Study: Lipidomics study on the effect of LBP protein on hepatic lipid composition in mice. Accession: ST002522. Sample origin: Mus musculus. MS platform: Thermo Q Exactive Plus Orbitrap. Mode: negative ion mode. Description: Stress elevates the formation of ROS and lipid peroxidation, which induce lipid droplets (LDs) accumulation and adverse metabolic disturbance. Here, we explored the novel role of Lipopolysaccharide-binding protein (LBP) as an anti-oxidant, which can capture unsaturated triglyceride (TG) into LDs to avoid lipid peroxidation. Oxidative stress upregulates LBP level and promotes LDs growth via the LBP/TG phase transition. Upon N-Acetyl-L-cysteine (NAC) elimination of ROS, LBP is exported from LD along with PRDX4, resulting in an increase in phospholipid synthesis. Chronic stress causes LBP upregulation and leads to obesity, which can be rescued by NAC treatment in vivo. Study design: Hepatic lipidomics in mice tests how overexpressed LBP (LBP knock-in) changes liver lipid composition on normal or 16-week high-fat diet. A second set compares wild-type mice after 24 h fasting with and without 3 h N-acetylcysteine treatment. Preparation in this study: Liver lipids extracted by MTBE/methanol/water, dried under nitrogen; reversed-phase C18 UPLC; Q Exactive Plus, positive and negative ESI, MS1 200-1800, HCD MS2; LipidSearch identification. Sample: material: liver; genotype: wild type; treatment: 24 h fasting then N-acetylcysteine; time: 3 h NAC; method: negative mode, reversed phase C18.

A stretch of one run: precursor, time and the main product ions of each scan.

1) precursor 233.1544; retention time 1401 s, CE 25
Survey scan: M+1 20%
mzs = [233.154, 159.066, 228.249, 164.926, 188.941, 97.064, 100.925, 116.920, 176.943, 120.157]
intensities = [100, 10, 6, 6, 6, 5, 4, 3, 3, 2]

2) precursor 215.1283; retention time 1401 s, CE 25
mzs = [215.009, 215.128, 214.960, 215.048, 215.057]
intensities = [100, 1, 1, 1, 1]

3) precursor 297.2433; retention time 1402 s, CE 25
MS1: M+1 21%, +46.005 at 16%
mzs = [297.243, 188.966]
intensities = [100, 4]

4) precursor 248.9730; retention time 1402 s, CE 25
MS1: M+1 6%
mzs = [248.973, 112.985, 154.973]
intensities = [100, 3, 1]

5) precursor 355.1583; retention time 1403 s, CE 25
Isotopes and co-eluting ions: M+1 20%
mzs = [355.157, 228.839, 301.218, 198.005]
intensities = [100, 38, 37, 24]

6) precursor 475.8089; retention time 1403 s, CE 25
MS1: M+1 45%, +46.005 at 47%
mzs = [401.809, 475.807, 230.065, 301.221, 428.108, 237.806]
intensities = [100, 57, 47, 46, 39, 35]

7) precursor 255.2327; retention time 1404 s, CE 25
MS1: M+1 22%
mzs = [255.232, 173.096]
intensities = [100, 4]

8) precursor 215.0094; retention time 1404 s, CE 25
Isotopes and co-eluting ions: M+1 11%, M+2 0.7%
mzs = [215.009, 215.127, 215.058, 214.961, 214.970, 215.048]
intensities = [100, 1, 1, 1, 1, 1]

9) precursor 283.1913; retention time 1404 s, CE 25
mzs = [283.193, 265.181, 221.191, 228.744, 110.969, 81.010, 266.719]
intensities = [100, 21, 18, 14, 11, 11, 10]

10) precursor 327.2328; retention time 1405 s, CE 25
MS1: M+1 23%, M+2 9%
mzs = [75.007, 230.901, 85.095]
intensities = [100, 76, 62]

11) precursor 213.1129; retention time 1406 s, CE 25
mzs = [213.113, 118.923, 169.123, 151.112, 197.991, 169.087, 78.052]
intensities = [100, 55, 42, 20, 19, 16, 15]

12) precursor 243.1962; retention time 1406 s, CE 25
mzs = [174.955, 146.960, 243.198, 225.149, 76.989]
intensities = [100, 33, 19, 6, 3]

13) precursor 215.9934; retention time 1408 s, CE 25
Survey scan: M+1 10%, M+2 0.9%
mzs = [215.993, 144.008, 110.947]
intensities = [100, 2, 1]

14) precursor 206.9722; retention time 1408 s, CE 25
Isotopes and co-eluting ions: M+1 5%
mzs = [162.982, 206.972, 118.992, 121.028, 163.075, 163.004]
intensities = [100, 49, 14, 4, 4, 2]

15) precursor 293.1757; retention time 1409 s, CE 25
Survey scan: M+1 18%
mzs = [236.105, 221.154, 293.178, 220.148, 144.900, 249.188, 96.031, 148.896]
intensities = [100, 71, 63, 15, 11, 10, 8, 8]

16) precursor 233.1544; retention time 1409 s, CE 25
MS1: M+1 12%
mzs = [233.154, 159.066, 188.942, 164.927, 228.262, 100.925, 97.065, 228.239, 145.924, 116.920]
intensities = [100, 7, 6, 5, 4, 4, 4, 3, 3, 3]

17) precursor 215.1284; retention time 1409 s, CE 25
mzs = [215.009, 215.127, 214.960, 215.048, 215.057]
intensities = [100, 1, 1, 1, 1]

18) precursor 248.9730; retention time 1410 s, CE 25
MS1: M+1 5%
mzs = [248.973, 112.985, 154.973, 230.013]
intensities = [100, 4, 1, 1]

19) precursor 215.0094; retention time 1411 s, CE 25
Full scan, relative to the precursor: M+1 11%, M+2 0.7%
mzs = [215.009, 214.960, 215.128, 215.058, 215.048, 214.970]
intensities = [100, 1, 1, 1, 1, 1]

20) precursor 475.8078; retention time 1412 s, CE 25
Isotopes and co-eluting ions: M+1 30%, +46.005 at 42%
mzs = [401.806, 91.651, 475.806, 135.847, 223.504, 126.224]
intensities = [100, 73, 71, 66, 62, 60]

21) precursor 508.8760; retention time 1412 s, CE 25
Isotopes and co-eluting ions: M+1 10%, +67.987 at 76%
mzs = [304.914, 174.956, 135.972]
intensities = [100, 29, 8]

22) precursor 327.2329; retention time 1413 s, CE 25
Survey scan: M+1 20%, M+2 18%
mzs = [283.243, 301.225, 75.008]
intensities = [100, 71, 54]

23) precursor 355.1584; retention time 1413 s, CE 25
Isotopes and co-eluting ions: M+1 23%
mzs = [355.158, 300.267, 217.989, 168.044, 107.055]
intensities = [100, 32, 29, 23, 23]

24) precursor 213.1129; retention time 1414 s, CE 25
mzs = [213.113, 169.122, 118.923, 197.991, 151.112, 169.086, 195.103]
intensities = [100, 47, 36, 24, 21, 18, 13]

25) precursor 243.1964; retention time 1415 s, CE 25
mzs = [174.955, 146.960, 243.197, 225.150, 181.157, 168.063, 197.193, 198.052]
intensities = [100, 26, 20, 5, 3, 3, 3, 3]

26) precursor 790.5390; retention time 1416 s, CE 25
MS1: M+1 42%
mzs = [327.231, 790.545, 87.654]
intensities = [100, 72, 43]

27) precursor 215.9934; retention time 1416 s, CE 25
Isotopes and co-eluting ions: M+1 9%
mzs = [215.993, 144.008, 157.862]
intensities = [100, 2, 1]

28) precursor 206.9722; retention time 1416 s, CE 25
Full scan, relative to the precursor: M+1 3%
mzs = [162.982, 206.972, 118.992, 163.075, 121.029, 119.001, 144.901]
intensities = [100, 57, 14, 4, 3, 2, 2]

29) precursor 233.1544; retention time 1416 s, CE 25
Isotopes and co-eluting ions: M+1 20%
mzs = [233.154, 159.066, 164.926, 97.065, 188.942, 116.920, 100.925, 76.992, 129.869, 221.030]
intensities = [100, 12, 5, 4, 4, 4, 3, 3, 2, 2]

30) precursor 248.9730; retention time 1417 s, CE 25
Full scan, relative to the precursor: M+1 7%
mzs = [248.973, 112.985, 154.973]
intensities = [100, 3, 1]

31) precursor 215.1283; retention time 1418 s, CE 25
mzs = [215.009, 215.127, 214.960, 215.048, 215.057, 214.970]
intensities = [100, 1, 1, 1, 1, 1]

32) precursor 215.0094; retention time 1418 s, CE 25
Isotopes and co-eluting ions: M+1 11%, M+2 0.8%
mzs = [215.009, 215.128, 215.058, 214.961, 214.970, 215.048]
intensities = [100, 1, 1, 1, 1, 1]

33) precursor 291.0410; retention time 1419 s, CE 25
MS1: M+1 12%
mzs = [291.041, 144.907, 85.902, 119.899]
intensities = [100, 8, 8, 7]

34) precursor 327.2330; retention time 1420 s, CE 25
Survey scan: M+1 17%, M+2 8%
mzs = [228.764, 283.245, 209.347]
intensities = [100, 98, 75]

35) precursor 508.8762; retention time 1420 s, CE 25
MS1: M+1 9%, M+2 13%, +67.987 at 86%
mzs = [304.915, 174.955, 301.220, 283.265, 213.942]
intensities = [100, 34, 11, 9, 8]

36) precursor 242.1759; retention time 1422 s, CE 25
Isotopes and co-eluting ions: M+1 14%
mzs = [242.175, 174.956, 146.961, 157.014, 167.953]
intensities = [100, 57, 11, 10, 10]

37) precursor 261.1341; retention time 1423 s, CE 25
mzs = [187.097, 125.096, 261.136, 146.923, 147.166]
intensities = [100, 66, 51, 24, 17]

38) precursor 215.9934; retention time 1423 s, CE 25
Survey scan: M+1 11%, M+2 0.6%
mzs = [215.993, 144.008, 157.863]
intensities = [100, 2, 1]

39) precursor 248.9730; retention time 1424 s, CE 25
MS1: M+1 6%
mzs = [248.973, 112.985, 154.973]
intensities = [100, 3, 1]

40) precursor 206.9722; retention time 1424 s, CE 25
mzs = [162.982, 206.972, 118.992, 121.028, 163.004, 163.111, 163.040, 135.080, 77.073]
intensities = [100, 50, 13, 5, 4, 4, 3, 3, 3]

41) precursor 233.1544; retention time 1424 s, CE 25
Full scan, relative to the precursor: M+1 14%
mzs = [233.154, 159.065, 188.942, 228.247, 164.926, 97.064, 144.037, 144.852]
intensities = [100, 8, 5, 4, 4, 3, 2, 2]

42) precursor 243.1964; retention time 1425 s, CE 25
mzs = [174.955, 146.960, 243.197, 225.150, 200.054, 142.175]
intensities = [100, 27, 20, 7, 3, 3]

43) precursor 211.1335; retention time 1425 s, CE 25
mzs = [211.133, 167.143, 167.107, 182.954, 167.071, 191.247]
intensities = [100, 44, 39, 31, 18, 17]

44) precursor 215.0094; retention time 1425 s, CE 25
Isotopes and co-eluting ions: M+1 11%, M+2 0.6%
mzs = [215.009, 215.128, 215.058, 214.961, 215.048]
intensities = [100, 1, 1, 1, 1]

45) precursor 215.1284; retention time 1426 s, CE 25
mzs = [215.009, 215.127, 214.960, 215.048, 215.057]
intensities = [100, 1, 1, 1, 1]

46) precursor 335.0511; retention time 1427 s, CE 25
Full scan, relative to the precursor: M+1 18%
mzs = [265.047, 335.050, 229.249, 168.034]
intensities = [100, 71, 30, 23]

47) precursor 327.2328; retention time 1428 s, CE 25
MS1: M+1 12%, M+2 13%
mzs = [229.268, 283.240, 110.939, 197.922, 174.956, 186.037, 216.874]
intensities = [100, 71, 61, 60, 59, 59, 54]

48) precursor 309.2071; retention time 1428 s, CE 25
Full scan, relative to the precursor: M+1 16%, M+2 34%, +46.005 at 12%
mzs = [309.209, 291.196, 301.230, 256.777, 164.895]
intensities = [100, 85, 62, 35, 30]

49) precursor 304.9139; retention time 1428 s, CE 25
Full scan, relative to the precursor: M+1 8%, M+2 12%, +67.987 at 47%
mzs = [174.955, 146.960, 301.233, 304.913, 256.184, 294.105, 209.756]
intensities = [100, 18, 7, 5, 3, 2, 2]

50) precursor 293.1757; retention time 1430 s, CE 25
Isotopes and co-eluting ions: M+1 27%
mzs = [236.105, 221.154, 293.177, 220.146, 249.186, 193.160, 280.180, 232.052]
intensities = [100, 61, 60, 20, 12, 10, 8, 7]

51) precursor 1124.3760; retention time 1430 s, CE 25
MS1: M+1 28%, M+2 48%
mzs = [115.919, 301.225, 1055.531, 777.142, 284.297, 284.865, 517.504, 213.807, 186.954]
intensities = [100, 36, 24, 24, 22, 22, 22, 22, 20]

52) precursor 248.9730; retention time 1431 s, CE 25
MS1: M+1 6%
mzs = [248.973, 112.985, 154.973]
intensities = [100, 3, 1]

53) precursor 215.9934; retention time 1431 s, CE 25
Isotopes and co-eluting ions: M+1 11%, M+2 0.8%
mzs = [215.993, 144.008]
intensities = [100, 2]

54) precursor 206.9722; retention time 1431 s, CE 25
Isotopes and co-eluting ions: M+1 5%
mzs = [162.982, 206.972, 118.992, 121.029, 163.112, 163.039, 163.004, 110.935]
intensities = [100, 50, 16, 6, 4, 4, 4, 2]

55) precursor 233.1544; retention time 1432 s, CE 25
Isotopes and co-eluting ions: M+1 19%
mzs = [233.154, 159.065, 188.942, 228.256, 164.927, 97.065, 110.937, 176.942, 135.108, 163.077]
intensities = [100, 9, 8, 6, 3, 3, 3, 2, 2, 2]

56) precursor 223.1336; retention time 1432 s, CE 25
mzs = [223.134, 179.107, 190.888, 181.124, 151.111]
intensities = [100, 49, 31, 22, 20]

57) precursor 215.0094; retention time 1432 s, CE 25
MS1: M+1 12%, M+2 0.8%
mzs = [215.009, 215.128, 215.058, 215.048, 214.960]
intensities = [100, 1, 1, 1, 1]

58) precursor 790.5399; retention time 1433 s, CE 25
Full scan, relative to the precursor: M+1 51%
mzs = [327.233, 790.544, 230.053, 80.978, 124.877, 184.203]
intensities = [100, 79, 62, 60, 56, 52]

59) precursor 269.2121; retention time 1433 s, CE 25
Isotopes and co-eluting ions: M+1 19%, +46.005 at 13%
mzs = [269.212, 225.185]
intensities = [100, 4]

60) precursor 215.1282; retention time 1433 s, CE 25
mzs = [215.009, 215.127, 215.058, 214.960, 215.048]
intensities = [100, 1, 1, 1, 1]
